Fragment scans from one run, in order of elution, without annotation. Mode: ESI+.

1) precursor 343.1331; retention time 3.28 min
{107.086, 5}; {147.926, 5}; {200.059, 6}; {224.059, 14}; {236.059, 16}; {238.076, 7}; {242.070, 5}; {254.070, 100}; {255.074, 6}; {272.080, 14}; {319.133, 6}; {325.150, 9}; {343.131, 18}

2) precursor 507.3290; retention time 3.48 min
{53.961, 4}; {86.097, 6}; {109.101, 5}; {122.997, 6}; {147.883, 6}; {257.128, 6}; {285.956, 7}; {364.044, 5}; {507.326, 100}

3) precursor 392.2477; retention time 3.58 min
{70.066, 11}; {127.134, 8}; {131.086, 11}; {133.101, 8}; {149.023, 10}; {151.013, 7}; {271.322, 8}; {392.249, 100}

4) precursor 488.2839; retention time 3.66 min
{110.072, 9}; {178.097, 27}; {180.102, 3}; {184.108, 10}; {196.108, 100}; {197.112, 4}

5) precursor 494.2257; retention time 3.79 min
{86.097, 2}; {102.101, 3}; {119.085, 3}; {146.058, 4}; {147.065, 8}; {171.925, 2}; {191.055, 5}; {202.084, 100}; {203.087, 4}; {261.011, 2}; {313.151, 5}; {325.152, 11}; {341.059, 3}; {369.141, 8}; {494.226, 64}

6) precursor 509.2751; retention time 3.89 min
{126.091, 2}; {144.081, 32}; {168.102, 15}; {180.102, 100}; {181.105, 4}; {217.097, 11}; {293.186, 8}; {305.184, 7}

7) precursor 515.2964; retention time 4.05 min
{56.361, 3}; {57.373, 3}; {75.662, 4}; {80.805, 4}; {90.408, 4}; {100.809, 4}; {151.045, 4}; {268.382, 5}; {276.608, 5}; {497.283, 10}; {515.292, 100}

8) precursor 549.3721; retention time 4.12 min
{140.069, 4}; {323.841, 4}; {363.253, 8}; {447.306, 8}; {549.378, 100}

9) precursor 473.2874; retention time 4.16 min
{81.070, 7}; {84.081, 6}; {93.070, 7}; {95.086, 14}; {105.070, 8}; {107.086, 9}; {109.065, 8}; {109.101, 12}; {121.102, 9}; {133.101, 6}; {145.101, 7}; {147.117, 10}; {159.116, 8}; {180.102, 12}; {372.979, 7}; {473.282, 100}

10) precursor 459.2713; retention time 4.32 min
{69.070, 5}; {81.070, 11}; {95.086, 6}; {105.070, 5}; {107.086, 7}; {109.101, 8}; {133.101, 8}; {145.101, 8}; {147.081, 4}; {159.117, 8}; {163.112, 5}; {171.117, 5}; {173.096, 4}; {173.133, 4}; {329.172, 9}; {405.280, 5}; {441.256, 7}; {459.268, 100}

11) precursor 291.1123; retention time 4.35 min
{289.097, 100}; {291.112, 76}

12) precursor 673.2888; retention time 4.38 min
{168.102, 2}; {180.102, 100}; {181.105, 5}; {299.137, 8}; {305.185, 8}; {381.111, 94}; {382.114, 11}

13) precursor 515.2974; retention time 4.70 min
{69.070, 7}; {411.078, 8}; {463.871, 8}; {497.290, 23}; {515.302, 100}

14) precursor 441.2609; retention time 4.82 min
{69.071, 6}; {81.071, 9}; {93.070, 6}; {95.086, 11}; {107.086, 8}; {109.102, 8}; {135.117, 8}; {145.101, 13}; {147.117, 6}; {149.096, 12}; {159.117, 9}; {161.133, 6}; {423.291, 8}; {441.258, 100}

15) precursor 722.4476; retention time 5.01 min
{138.091, 6}; {140.026, 4}; {140.069, 5}; {162.091, 4}; {166.086, 7}; {168.102, 16}; {180.102, 100}; {181.105, 4}; {287.175, 5}; {288.159, 5}; {305.185, 32}; {413.889, 4}; {430.269, 40}; {431.268, 5}; {471.000, 5}; {486.196, 4}; {647.310, 5}

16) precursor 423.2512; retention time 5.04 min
{50.022, 3}; {62.057, 4}; {67.055, 7}; {81.070, 11}; {93.070, 6}; {107.086, 5}; {119.085, 5}; {131.085, 6}; {133.101, 7}; {191.070, 6}; {405.283, 7}; {423.249, 100}

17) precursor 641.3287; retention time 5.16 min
{202.084, 2}; {212.066, 38}; {212.086, 2}; {224.066, 100}; {225.069, 5}; {315.168, 18}; {337.149, 75}; {338.152, 5}; {349.150, 13}; {355.162, 5}; {641.330, 4}

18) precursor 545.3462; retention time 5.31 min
{52.191, 5}; {59.738, 4}; {69.326, 5}; {72.848, 6}; {73.392, 5}; {84.648, 5}; {157.296, 7}; {163.369, 6}; {509.323, 14}; {527.333, 18}; {545.344, 100}

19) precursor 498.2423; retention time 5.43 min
{90.033, 5}; {107.967, 25}; {358.674, 7}; {413.266, 100}; {414.269, 12}; {435.247, 50}

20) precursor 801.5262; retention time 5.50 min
{165.930, 7}; {374.843, 6}; {411.202, 11}; {411.251, 100}; {412.254, 39}; {413.265, 76}; {414.271, 7}

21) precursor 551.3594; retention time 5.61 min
{63.007, 4}; {136.112, 37}; {148.060, 9}; {180.102, 100}; {181.105, 7}; {259.181, 12}; {279.918, 4}; {366.339, 5}

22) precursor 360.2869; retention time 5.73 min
{81.070, 67}; {82.074, 41}; {95.086, 67}; {96.089, 48}; {107.086, 45}; {109.101, 60}; {110.105, 54}; {121.101, 42}; {122.105, 42}; {134.104, 35}; {135.117, 47}; {136.120, 64}; {148.120, 43}; {150.136, 48}; {162.136, 46}; {216.183, 41}; {249.175, 45}; {360.288, 100}

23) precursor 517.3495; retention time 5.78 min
{56.068, 2}; {60.050, 3}; {91.902, 5}; {103.848, 3}; {119.088, 3}; {131.923, 3}; {197.081, 3}; {206.116, 3}; {239.236, 3}; {329.208, 10}; {359.218, 5}; {365.345, 3}; {499.342, 7}; {517.347, 100}

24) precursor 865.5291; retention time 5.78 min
{80.948, 100}; {82.945, 8}; {311.873, 2}; {319.779, 2}; {435.248, 2}; {437.263, 23}; {473.240, 43}; {473.318, 3}; {474.242, 6}

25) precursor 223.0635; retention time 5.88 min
{56.966, 41}; {69.071, 48}; {107.086, 43}; {117.932, 50}; {146.916, 46}; {155.168, 50}; {199.997, 66}; {223.063, 100}

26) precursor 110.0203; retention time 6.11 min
{67.055, 11}; {67.936, 3}; {68.943, 4}; {72.938, 5}; {77.999, 4}; {81.070, 4}; {86.007, 3}; {87.005, 100}; {88.005, 7}; {90.948, 3}; {96.010, 22}; {97.010, 9}; {105.004, 4}

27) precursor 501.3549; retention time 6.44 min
{89.899, 3}; {340.003, 4}; {501.353, 100}

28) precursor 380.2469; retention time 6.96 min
{58.899, 4}; {63.040, 5}; {80.041, 5}; {80.948, 6}; {210.175, 5}; {321.209, 32}; {339.220, 100}; {340.224, 6}; {357.231, 56}; {358.234, 7}

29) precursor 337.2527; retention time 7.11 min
{52.025, 32}; {156.818, 39}; {158.914, 43}; {298.784, 45}; {337.253, 100}

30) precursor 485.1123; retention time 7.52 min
{99.900, 4}; {125.982, 4}; {273.205, 4}; {338.825, 4}; {371.084, 5}; {454.777, 6}; {485.113, 100}

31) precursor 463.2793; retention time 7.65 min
{208.249, 5}; {235.755, 5}; {299.194, 28}; {459.438, 6}; {463.278, 100}

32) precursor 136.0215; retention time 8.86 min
{67.030, 5}; {95.061, 5}; {96.069, 5}; {107.086, 7}; {108.057, 6}; {109.076, 13}; {121.088, 5}; {136.022, 100}

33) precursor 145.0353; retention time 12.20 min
{62.930, 2}; {84.960, 15}; {97.008, 9}; {102.971, 4}; {120.981, 3}; {121.966, 14}; {122.019, 100}; {145.035, 5}

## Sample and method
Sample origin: Rattus norvegicus
Instrument: Q Exactive
Latitude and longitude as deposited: 42.06 N, 87.67 W
Treatment: prebiotic diet (GOS and polydextrose)
Material: feces
Time: time point 4
Extract: methanol-water methanol-water (1:1)
Sleep: ad libitum
Method: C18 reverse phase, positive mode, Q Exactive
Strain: Sprague Dawley
Data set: ONR Primary - Stool and Plasma
Accession: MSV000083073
